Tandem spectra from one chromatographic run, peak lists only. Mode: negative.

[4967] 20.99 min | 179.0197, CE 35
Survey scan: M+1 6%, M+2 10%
65.0131 [999], 65.9971 [539], 87.0073 [88], 93.0079 [60], 108.0188 [187]
109.0028 [779], 136.0137 [530], 152.0089 [57], 161.0442 [81], 161.9936 [35]
179.0221 [63]

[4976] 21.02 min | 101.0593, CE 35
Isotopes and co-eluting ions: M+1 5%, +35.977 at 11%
56.9944 [118], 57.0330 [8], 58.0282 [20], 60.0077 [8], 60.9917 [198]
73.0281 [29], 73.0392 [9], 99.0415 [13], 101.0593 [999]

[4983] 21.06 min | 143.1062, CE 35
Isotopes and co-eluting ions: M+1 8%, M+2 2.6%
71.0123 [11], 73.0281 [20], 83.0486 [12], 87.0070 [13], 89.0130 [8]
97.0644 [12], 99.0436 [41], 99.0799 [21], 99.9248 [21], 100.0027 [45]
100.0388 [13], 100.0752 [9], 125.0595 [12], 143.1062 [999]

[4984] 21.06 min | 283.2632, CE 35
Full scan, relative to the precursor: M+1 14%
63.9731 [6], 98.0624 [6], 166.0533 [9], 230.7716 [6], 239.1997 [8]
256.0367 [8], 283.2632 [999]

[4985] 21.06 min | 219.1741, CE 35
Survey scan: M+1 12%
65.9970 [17], 78.9575 [21], 106.0033 [10], 121.0030 [9], 124.9981 [13]
133.0637 [9], 136.0134 [23], 148.9981 [42], 149.9809 [13], 176.0090 [20]
193.0248 [9], 200.9008 [18], 201.9890 [41], 219.1743 [999]

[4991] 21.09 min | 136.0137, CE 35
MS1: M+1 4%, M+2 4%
65.0131 [220], 65.9971 [643], 93.0080 [119], 109.0030 [33], 109.9405 [183]
136.0137 [999]

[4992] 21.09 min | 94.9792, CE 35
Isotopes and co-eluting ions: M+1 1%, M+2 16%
76.9686 [999], 94.9793 [720]

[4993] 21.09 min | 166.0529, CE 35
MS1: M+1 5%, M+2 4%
68.9942 [12], 79.9558 [307], 80.9637 [26], 97.0029 [10], 166.0529 [999]

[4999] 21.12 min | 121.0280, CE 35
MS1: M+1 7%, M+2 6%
65.9971 [74], 93.0331 [105], 94.0284 [73], 94.9916 [685], 121.0281 [999]

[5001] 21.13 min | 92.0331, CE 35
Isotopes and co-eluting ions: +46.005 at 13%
59.9192 [25], 60.0157 [41], 65.0131 [750], 65.9971 [261], 73.0099 [36]
74.0224 [40], 74.9893 [392], 75.9888 [205], 75.9926 [66], 76.9688 [53]
76.9860 [73], 92.0330 [999]

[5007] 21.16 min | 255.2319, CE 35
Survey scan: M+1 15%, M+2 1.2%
236.9075 [9], 255.2320 [999]

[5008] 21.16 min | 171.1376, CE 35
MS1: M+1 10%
59.0123 [19], 83.0485 [11], 89.0130 [16], 96.9587 [66], 109.0645 [13]
111.0799 [21], 127.0750 [73], 127.1115 [32], 130.0861 [14], 142.9635 [11]
144.0191 [50], 145.0137 [11], 153.0904 [31], 171.1377 [999]

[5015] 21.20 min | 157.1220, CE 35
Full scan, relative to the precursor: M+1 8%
74.9923 [8], 83.0120 [6], 87.0437 [6], 90.9698 [64], 102.0083 [55]
113.0591 [37], 113.0955 [13], 130.0031 [12], 130.0391 [6], 157.1220 [999]

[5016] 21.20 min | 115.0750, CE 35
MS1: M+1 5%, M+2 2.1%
59.0124 [46], 71.0123 [56], 71.0488 [141], 72.0440 [23], 73.0281 [9]
73.0392 [13], 74.0232 [29], 74.9924 [45], 87.0548 [14], 89.0130 [12]
97.0280 [19], 98.0232 [28], 107.9509 [8], 115.0749 [999]

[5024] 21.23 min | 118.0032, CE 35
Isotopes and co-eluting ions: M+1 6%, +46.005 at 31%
59.0123 [26], 65.0129 [29], 65.9971 [75], 72.0075 [48], 73.0280 [37]
74.0232 [71], 74.0314 [61], 75.0066 [11], 78.9574 [20], 90.0085 [11]
91.0286 [30], 94.9916 [136], 104.9052 [11], 118.0033 [999]

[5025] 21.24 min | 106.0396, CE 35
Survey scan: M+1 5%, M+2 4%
50.0558 [8], 63.9610 [10], 64.0179 [82], 65.0131 [145], 65.9970 [20]
78.9842 [10], 80.0980 [8], 93.9437 [10], 106.0396 [999]

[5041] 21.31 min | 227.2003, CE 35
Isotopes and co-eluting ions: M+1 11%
71.0141 [10], 72.9945 [10], 73.0280 [22], 87.0071 [14], 101.9272 [11]
113.0225 [10], 183.1379 [16], 184.0243 [17], 227.2007 [999]

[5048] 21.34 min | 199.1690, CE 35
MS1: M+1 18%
73.0277 [7], 78.9574 [32], 102.0078 [8], 111.0799 [12], 126.0073 [10]
137.0960 [15], 154.0031 [15], 154.9583 [57], 155.1062 [99], 156.0301 [12]
173.0092 [9], 181.9983 [77], 183.0009 [9], 199.1690 [999]

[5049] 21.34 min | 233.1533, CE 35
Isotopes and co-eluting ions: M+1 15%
136.0135 [27], 190.0143 [20], 211.9585 [12], 214.9224 [68], 233.1538 [999]

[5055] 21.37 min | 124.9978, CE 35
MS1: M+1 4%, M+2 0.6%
65.9969 [10], 67.0287 [12], 81.0077 [9], 87.9185 [6], 124.9978 [999]

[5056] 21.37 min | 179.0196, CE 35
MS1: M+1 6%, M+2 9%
65.0131 [999], 65.9971 [531], 87.0073 [92], 93.0079 [50], 94.9916 [37]
108.0188 [176], 109.0028 [806], 136.0137 [562], 152.0087 [62], 161.0443 [104]
161.9931 [33], 179.0221 [56]

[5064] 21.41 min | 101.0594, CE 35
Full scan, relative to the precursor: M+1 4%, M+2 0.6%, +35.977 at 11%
56.9944 [108], 57.0332 [8], 58.0283 [19], 60.0076 [10], 60.9917 [203]
72.9917 [8], 73.0281 [37], 74.0229 [7], 99.0414 [20], 101.0593 [999]

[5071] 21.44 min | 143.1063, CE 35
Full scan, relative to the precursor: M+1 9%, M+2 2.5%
59.0124 [12], 71.0124 [14], 73.0279 [23], 76.9899 [10], 83.0486 [12]
87.0071 [15], 97.0646 [10], 99.0438 [54], 99.0798 [20], 99.9244 [28]
100.0025 [48], 100.0384 [11], 125.0595 [13], 143.1062 [999]

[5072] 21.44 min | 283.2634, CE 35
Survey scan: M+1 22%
57.0332 [5], 83.0486 [7], 135.9442 [6], 166.0536 [11], 167.8780 [6]
225.1153 [7], 256.0355 [6], 266.8953 [6], 283.2633 [999]

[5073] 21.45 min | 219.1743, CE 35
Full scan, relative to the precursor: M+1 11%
65.0131 [9], 65.9969 [14], 78.9576 [22], 94.9913 [6], 106.0031 [14]
124.9979 [10], 136.0135 [15], 148.9977 [33], 149.9813 [10], 153.0058 [7]
176.0088 [19], 200.9019 [17], 201.9875 [33], 219.1744 [999]

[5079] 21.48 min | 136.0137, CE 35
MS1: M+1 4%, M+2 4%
65.0131 [227], 65.9971 [646], 93.0080 [122], 109.0028 [38], 109.9405 [187]
136.0137 [999]

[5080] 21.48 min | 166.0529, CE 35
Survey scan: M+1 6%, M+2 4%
68.9942 [12], 79.9558 [317], 80.9637 [26], 166.0529 [999]

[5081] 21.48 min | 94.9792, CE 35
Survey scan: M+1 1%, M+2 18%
76.9686 [999], 94.9793 [710]

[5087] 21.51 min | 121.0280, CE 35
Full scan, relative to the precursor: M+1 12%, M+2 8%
65.9971 [72], 93.0331 [81], 94.0284 [87], 94.9916 [696], 121.0281 [999]

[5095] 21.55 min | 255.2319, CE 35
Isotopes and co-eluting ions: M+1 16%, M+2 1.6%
236.9079 [8], 255.2320 [999]

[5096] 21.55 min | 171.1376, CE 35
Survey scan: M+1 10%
59.0122 [20], 78.9576 [15], 83.0233 [9], 96.9587 [45], 111.0799 [26]
127.0750 [72], 127.1115 [41], 131.0115 [9], 142.9636 [11], 144.0185 [39]
145.0031 [8], 145.0139 [8], 153.0908 [30], 171.1377 [999]

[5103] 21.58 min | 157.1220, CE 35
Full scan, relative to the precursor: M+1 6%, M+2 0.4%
74.9921 [6], 83.0122 [6], 90.9699 [61], 102.0082 [38], 113.0593 [34]
113.0955 [9], 130.0031 [13], 130.0394 [10], 157.1220 [999]

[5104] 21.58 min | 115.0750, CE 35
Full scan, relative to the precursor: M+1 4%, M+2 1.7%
59.0125 [38], 71.0124 [63], 71.0488 [172], 72.0439 [25], 73.0279 [12]
73.0392 [14], 74.0231 [27], 74.9924 [42], 87.0546 [13], 89.0132 [16]
96.9760 [8], 97.0283 [16], 98.0232 [30], 115.0750 [999]

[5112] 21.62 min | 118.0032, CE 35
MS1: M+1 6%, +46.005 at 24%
59.0124 [37], 65.0129 [33], 65.9971 [84], 67.9740 [12], 69.0221 [15]
72.0074 [39], 73.0280 [48], 74.0233 [89], 74.0270 [15], 74.0312 [86]
75.0072 [19], 91.0286 [48], 94.9917 [172], 118.0032 [999]

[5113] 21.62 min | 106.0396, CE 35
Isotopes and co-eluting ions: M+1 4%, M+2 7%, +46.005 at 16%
54.9207 [7], 59.9069 [8], 63.9608 [12], 64.0179 [83], 65.0131 [168]
65.9970 [24], 106.0396 [999]

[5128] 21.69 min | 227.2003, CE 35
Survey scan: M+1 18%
50.9317 [8], 58.9498 [10], 73.0281 [16], 87.0071 [19], 128.9382 [14]
144.8910 [11], 165.9284 [10], 183.0302 [12], 183.1016 [10], 184.0251 [17]
201.0040 [12], 208.9344 [15], 227.2008 [999]

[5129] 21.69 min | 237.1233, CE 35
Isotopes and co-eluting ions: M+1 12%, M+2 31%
111.0443 [33], 151.8987 [35], 152.0186 [32], 162.0331 [36], 166.0527 [453]
193.0140 [40], 193.1333 [148], 237.1235 [999]

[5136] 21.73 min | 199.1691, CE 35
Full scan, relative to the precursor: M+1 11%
61.9608 [8], 65.9970 [9], 78.9574 [35], 87.0070 [8], 111.0800 [14]
126.0088 [17], 131.0352 [9], 137.0954 [22], 154.0027 [15], 154.9585 [90]
155.1063 [90], 181.9982 [54], 199.1690 [999]

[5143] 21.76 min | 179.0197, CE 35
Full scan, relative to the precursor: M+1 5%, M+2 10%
65.0131 [999], 65.9971 [559], 87.0072 [112], 93.0080 [54], 94.9917 [42]
99.0074 [31], 108.0188 [190], 109.0028 [860], 136.0137 [560], 152.0085 [67]
161.0443 [109], 161.9930 [44], 179.0221 [54]

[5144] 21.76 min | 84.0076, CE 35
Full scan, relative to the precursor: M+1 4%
62.9886 [294], 73.9071 [343], 84.0074 [999]

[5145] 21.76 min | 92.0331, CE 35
59.9659 [59], 60.0157 [61], 65.0131 [781], 65.9971 [282], 73.0101 [39]
74.0226 [43], 74.9892 [347], 75.9890 [183], 75.9927 [47], 76.9684 [39]
81.8932 [42], 92.0330 [999]

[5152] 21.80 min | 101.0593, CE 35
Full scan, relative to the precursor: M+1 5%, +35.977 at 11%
56.9944 [96], 57.0331 [18], 58.0283 [15], 60.0075 [10], 60.9917 [181]
72.9917 [7], 73.0280 [29], 83.0122 [5], 99.0414 [21], 101.0593 [999]

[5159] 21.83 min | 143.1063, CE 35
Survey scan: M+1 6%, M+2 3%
59.0123 [12], 71.0122 [11], 73.0281 [22], 76.9897 [9], 83.0486 [8]
87.0071 [15], 97.0645 [8], 99.0436 [44], 99.0799 [19], 99.9241 [21]
100.0026 [39], 100.0390 [9], 125.0594 [13], 143.1062 [999]

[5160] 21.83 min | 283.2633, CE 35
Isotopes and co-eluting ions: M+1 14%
135.9431 [8], 140.0094 [6], 166.0527 [10], 221.1522 [6], 283.2632 [999]

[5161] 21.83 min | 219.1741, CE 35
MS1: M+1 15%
65.9971 [14], 78.9574 [24], 94.9913 [12], 106.0031 [13], 124.9975 [10]
136.0139 [17], 136.9973 [9], 148.9980 [32], 149.9816 [16], 157.9986 [9]
176.0086 [17], 200.9022 [25], 201.9881 [29], 219.1743 [999]

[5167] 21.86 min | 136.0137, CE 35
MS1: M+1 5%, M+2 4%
65.0131 [230], 65.9971 [652], 93.0080 [111], 109.0027 [33], 109.9406 [181]
136.0137 [999]

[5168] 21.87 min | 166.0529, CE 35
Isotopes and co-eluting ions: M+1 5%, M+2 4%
68.9942 [11], 79.9558 [307], 80.9636 [28], 97.0027 [9], 150.0083 [10]
166.0528 [999]

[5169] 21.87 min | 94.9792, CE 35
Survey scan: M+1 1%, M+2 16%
76.9686 [999], 94.9793 [798]

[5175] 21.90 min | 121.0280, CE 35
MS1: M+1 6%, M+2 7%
65.9971 [65], 93.0331 [87], 94.0284 [83], 94.9916 [696], 121.0281 [999]

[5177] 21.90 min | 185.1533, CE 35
60.9916 [106], 65.0131 [359], 65.9971 [105], 87.0072 [74], 97.0640 [78]
102.0083 [111], 114.0083 [253], 123.0799 [51], 135.9436 [415], 141.0188 [74]
141.0908 [137], 142.0030 [63], 157.9985 [113], 185.1533 [999]

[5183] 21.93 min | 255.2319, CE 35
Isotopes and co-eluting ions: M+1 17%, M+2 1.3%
236.9069 [6], 255.2320 [999]

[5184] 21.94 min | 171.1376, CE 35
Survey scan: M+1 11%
59.0123 [15], 89.0127 [9], 96.9586 [50], 99.0798 [14], 109.0641 [12]
111.0798 [26], 125.0959 [9], 127.0750 [78], 127.1113 [38], 130.0858 [9]
144.0191 [36], 144.0545 [11], 153.0906 [21], 171.1377 [999]

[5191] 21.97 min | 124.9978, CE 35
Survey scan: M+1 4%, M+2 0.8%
65.9969 [13], 67.0286 [10], 69.0331 [11], 81.0079 [11], 81.0329 [8]
89.8701 [6], 97.0277 [10], 98.0230 [8], 122.8846 [6], 124.9978 [999]

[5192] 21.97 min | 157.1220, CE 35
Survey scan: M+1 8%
74.9921 [5], 83.0122 [5], 90.9699 [65], 102.0082 [47], 113.0594 [37]
113.0956 [7], 130.0033 [6], 130.0395 [11], 139.0746 [6], 157.1220 [999]

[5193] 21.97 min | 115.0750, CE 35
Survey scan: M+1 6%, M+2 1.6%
59.0125 [53], 71.0123 [61], 71.0487 [152], 72.0439 [23], 73.0281 [10]
73.0392 [12], 74.0232 [27], 74.9924 [52], 89.0131 [15], 96.9762 [7]
97.0280 [14], 97.0394 [8], 98.0232 [39], 115.0750 [999]

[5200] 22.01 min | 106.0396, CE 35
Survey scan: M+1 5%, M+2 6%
56.0795 [6], 60.8872 [6], 63.9609 [6], 64.0178 [73], 65.0131 [156]
65.9971 [27], 87.9695 [7], 106.0396 [999]

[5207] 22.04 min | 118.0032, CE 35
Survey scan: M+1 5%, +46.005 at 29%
59.0123 [36], 60.9916 [15], 65.0130 [19], 65.9970 [92], 69.0497 [13]
72.0074 [54], 73.0279 [48], 74.0233 [105], 74.0314 [93], 77.0132 [14]
91.0286 [54], 94.9916 [171], 118.0033 [999]

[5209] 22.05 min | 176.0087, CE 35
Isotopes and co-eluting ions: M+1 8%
65.9970 [97], 77.0131 [325], 78.9576 [999], 90.0082 [63], 97.8691 [33]
105.0079 [41], 121.0029 [423], 134.0345 [30], 148.9976 [249], 158.9077 [37]
158.9111 [43], 158.9241 [259], 167.9935 [36], 176.0089 [693]

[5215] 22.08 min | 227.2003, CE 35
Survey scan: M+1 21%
57.0328 [8], 58.9608 [7], 73.0277 [10], 83.0485 [13], 87.0071 [17]
93.0329 [11], 97.0647 [15], 113.0578 [9], 128.9381 [15], 130.8515 [10]
183.1015 [10], 183.1375 [18], 227.2007 [999]

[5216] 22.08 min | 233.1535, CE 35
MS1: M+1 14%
83.0486 [11], 83.9301 [12], 93.0754 [12], 108.9446 [11], 123.8466 [11]
175.1211 [14], 190.0155 [17], 214.9235 [86], 233.1538 [999]

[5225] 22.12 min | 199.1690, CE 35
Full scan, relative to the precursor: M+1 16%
73.0279 [10], 74.9926 [10], 78.9575 [41], 126.0084 [19], 131.0341 [9]
137.0954 [23], 148.9769 [8], 154.9584 [70], 155.1064 [80], 155.1418 [9]
157.0142 [10], 172.0134 [10], 181.9984 [51], 199.1690 [999]

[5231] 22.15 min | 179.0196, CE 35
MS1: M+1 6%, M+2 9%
65.0131 [999], 65.9971 [542], 85.0282 [30], 87.0073 [125], 93.0080 [67]
94.9916 [44], 99.0073 [33], 108.0188 [182], 109.0028 [826], 136.0137 [575]
152.0085 [62], 161.0441 [126], 161.9932 [41], 179.0223 [62]

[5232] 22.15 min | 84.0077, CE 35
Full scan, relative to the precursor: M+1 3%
57.9926 [362], 81.9240 [399], 84.0075 [999]

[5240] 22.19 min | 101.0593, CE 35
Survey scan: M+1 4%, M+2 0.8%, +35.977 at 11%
56.9944 [111], 57.0331 [12], 58.0283 [19], 59.0124 [14], 60.0077 [9]
60.9917 [191], 73.0281 [32], 99.0414 [19], 101.0593 [999]

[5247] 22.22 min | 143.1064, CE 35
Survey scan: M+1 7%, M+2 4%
59.0123 [11], 71.0122 [10], 71.0486 [7], 73.0279 [17], 83.0489 [11]
87.0071 [15], 97.0643 [10], 99.0436 [49], 99.0799 [17], 99.9245 [22]
100.0025 [42], 113.0230 [9], 125.0594 [18], 143.1063 [999]

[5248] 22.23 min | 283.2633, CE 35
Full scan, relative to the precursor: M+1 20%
76.0220 [5], 135.9434 [8], 166.0526 [10], 252.1145 [7], 283.2634 [999]

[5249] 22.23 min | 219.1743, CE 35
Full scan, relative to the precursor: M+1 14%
51.9294 [6], 65.9970 [12], 78.9575 [19], 106.0031 [13], 124.9977 [9]
136.0137 [12], 148.0134 [9], 148.9979 [30], 149.9817 [10], 157.9981 [8]
176.0084 [9], 200.9018 [27], 201.9889 [15], 219.1744 [999]

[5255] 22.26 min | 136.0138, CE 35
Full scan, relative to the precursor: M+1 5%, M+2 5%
65.0131 [239], 65.9971 [671], 93.0080 [136], 109.0029 [40], 109.9405 [198]
136.0137 [999]

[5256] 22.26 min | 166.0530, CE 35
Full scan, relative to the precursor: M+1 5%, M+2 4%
68.9942 [11], 79.9558 [320], 80.9637 [22], 97.0029 [10], 150.0086 [11]
166.0529 [999]

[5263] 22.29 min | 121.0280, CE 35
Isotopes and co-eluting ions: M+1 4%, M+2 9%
65.9970 [55], 93.0331 [91], 94.0283 [76], 94.9916 [681], 121.0281 [999]

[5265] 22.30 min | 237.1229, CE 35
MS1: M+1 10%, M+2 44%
65.0097 [31], 69.9281 [31], 78.9572 [35], 166.0529 [397], 193.1335 [122]
237.1237 [999]

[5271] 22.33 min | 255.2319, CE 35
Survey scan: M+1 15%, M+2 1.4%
236.9062 [10], 255.2320 [999]

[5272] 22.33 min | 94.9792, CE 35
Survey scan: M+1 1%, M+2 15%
76.9686 [999], 94.9793 [747]

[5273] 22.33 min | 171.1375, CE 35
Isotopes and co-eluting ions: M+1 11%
59.0122 [13], 65.0129 [9], 89.0132 [14], 96.9586 [50], 99.0801 [14]
109.0644 [15], 111.0798 [29], 127.0749 [71], 127.1113 [33], 142.9643 [10]
144.0190 [35], 145.0135 [9], 153.0901 [24], 171.1376 [999]

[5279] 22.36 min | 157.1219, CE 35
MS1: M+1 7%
59.0122 [7], 87.0437 [6], 90.9699 [76], 102.0083 [34], 113.0592 [34]
113.0957 [10], 129.0544 [5], 130.0033 [11], 130.0393 [8], 139.0755 [6]
157.1220 [999]

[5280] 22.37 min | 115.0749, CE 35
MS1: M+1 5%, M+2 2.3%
59.0124 [50], 71.0123 [77], 71.0488 [163], 72.0440 [23], 73.0279 [8]
73.0393 [9], 74.0231 [27], 74.9923 [55], 89.0130 [13], 97.0280 [12]
97.0395 [13], 98.0233 [28], 112.8859 [8], 115.0750 [999]

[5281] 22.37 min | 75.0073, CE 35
59.9658 [22], 72.9916 [43], 75.0073 [999]

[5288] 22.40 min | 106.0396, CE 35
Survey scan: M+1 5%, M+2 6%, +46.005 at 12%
64.0178 [84], 65.0131 [152], 65.9970 [29], 78.9840 [7], 106.0395 [999]

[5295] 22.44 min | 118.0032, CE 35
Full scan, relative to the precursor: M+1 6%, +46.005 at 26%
59.0123 [24], 65.0130 [45], 65.9971 [105], 72.0074 [38], 73.0282 [28]
74.0233 [147], 74.0315 [85], 77.0133 [15], 91.0286 [60], 92.0126 [22]
94.9916 [205], 118.0033 [999]

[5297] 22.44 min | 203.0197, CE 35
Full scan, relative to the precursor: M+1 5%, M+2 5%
65.9971 [49], 77.0131 [221], 87.0074 [38], 89.0131 [125], 105.0079 [124]
116.0243 [48], 121.0029 [277], 132.0192 [112], 133.0030 [346], 135.9440 [39]
148.9980 [225], 160.0138 [89], 176.0088 [999], 203.0189 [45]

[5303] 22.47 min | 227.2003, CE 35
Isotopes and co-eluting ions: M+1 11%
58.0174 [8], 87.0075 [14], 93.0329 [9], 156.0306 [16], 172.0150 [9]
186.9023 [9], 198.0174 [12], 203.8174 [9], 227.2007 [999]

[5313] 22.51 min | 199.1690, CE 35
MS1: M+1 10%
73.0279 [13], 78.9576 [34], 92.0405 [6], 113.0591 [10], 128.9966 [6]
131.0349 [7], 137.0958 [17], 154.9583 [67], 155.1064 [73], 155.9583 [8]
181.9981 [46], 199.1691 [999]

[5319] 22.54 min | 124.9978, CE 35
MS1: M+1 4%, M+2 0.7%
65.9970 [13], 67.0287 [11], 68.0127 [9], 69.0331 [10], 81.0081 [10]
114.0964 [8], 115.0137 [7], 124.9978 [999]

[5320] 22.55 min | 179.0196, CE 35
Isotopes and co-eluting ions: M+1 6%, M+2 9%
65.0131 [999], 65.9971 [517], 87.0073 [160], 93.0081 [47], 94.9917 [49]
99.0072 [41], 108.0188 [182], 109.0028 [839], 117.0178 [43], 136.0138 [553]
152.0087 [52], 161.0442 [154], 161.9933 [36], 179.0222 [51]

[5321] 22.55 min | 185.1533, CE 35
60.9916 [77], 65.0130 [286], 65.9971 [78], 87.0072 [69], 97.0646 [56]
102.0081 [76], 114.0083 [175], 125.0956 [44], 130.0031 [44], 135.9435 [360]
141.0188 [55], 141.0906 [139], 157.9981 [81], 185.1533 [999]

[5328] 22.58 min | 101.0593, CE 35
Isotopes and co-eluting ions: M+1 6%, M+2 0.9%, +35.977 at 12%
56.9944 [120], 57.0331 [20], 58.0285 [25], 59.0122 [7], 60.0076 [9]
60.9917 [194], 73.0282 [34], 74.0233 [6], 99.0413 [19], 101.0593 [999]

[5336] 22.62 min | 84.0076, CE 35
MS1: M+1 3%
51.0437 [340], 81.1050 [447], 84.0075 [999]

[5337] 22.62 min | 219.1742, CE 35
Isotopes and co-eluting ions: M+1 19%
65.9970 [8], 78.9575 [15], 115.9314 [6], 121.0028 [6], 136.0139 [11]
148.0144 [7], 148.9977 [21], 149.9808 [9], 156.9527 [6], 176.0085 [13]
200.9012 [18], 201.9878 [17], 219.1743 [999]

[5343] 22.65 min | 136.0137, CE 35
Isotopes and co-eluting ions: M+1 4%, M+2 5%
65.0131 [217], 65.9971 [619], 93.0080 [110], 109.0028 [30], 109.9406 [215]
136.0137 [999]

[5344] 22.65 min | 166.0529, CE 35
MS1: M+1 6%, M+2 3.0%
68.9942 [11], 79.9559 [311], 80.9637 [24], 97.0030 [11], 150.0078 [13]
166.0529 [999]

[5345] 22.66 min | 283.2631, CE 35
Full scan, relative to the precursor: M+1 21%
61.0411 [5], 135.9438 [8], 166.0519 [6], 283.2632 [999]

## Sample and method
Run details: blank or medium control
